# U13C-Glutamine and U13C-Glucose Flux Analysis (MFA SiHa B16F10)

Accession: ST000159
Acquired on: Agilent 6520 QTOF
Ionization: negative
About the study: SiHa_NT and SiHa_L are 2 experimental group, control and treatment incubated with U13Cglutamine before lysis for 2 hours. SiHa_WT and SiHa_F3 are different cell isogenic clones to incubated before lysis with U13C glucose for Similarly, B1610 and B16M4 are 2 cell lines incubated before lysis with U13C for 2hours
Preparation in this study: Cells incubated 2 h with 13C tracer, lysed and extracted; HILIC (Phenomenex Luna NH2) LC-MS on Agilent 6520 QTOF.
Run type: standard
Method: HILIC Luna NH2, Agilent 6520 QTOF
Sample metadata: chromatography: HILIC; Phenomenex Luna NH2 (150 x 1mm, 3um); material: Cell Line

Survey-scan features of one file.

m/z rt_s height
477.290 1698 1.1e3
199.174 1698 1.0e3
267.152 1699 1.4e3
439.117 1699 1.2e3
306.155 1699 1.2e3
235.113 1699 1.2e3
503.301 1699 1.1e3
224.012 1699 9.8e2
351.100 1700 1.1e3
430.253 1700 1.1e3
339.038 1700 9.8e2
469.228 1701 2.5e3
621.332 1701 1.0e3
319.149 1702 1.0e3
448.261 1703 1.7e3
290.066 1703 1.6e3
233.054 1703 1.5e3
209.072 1704 2.0e3
214.918 1704 1.7e3
491.296 1704 1.1e3
345.083 1705 1.0e3
719.184 1705 1.0e3
290.063 1706 1.6e3
439.381 1707 2.1e3
541.165 1707 1.3e3
306.151 1707 1.0e3
375.192 1707 9.8e2
446.255 1708 1.4e3
475.294 1708 1.4e3
490.295 1708 1.2e3
335.151 1708 1.1e3
262.083 1708 1.0e3
362.186 1709 1.1e3
304.175 1709 1.1e3
330.995 1710 2.3e3
521.324 1710 1.4e3
461.282 1710 1.2e3
418.250 1710 1.2e3
138.939 1710 1.2e3
433.267 1711 1.4e3
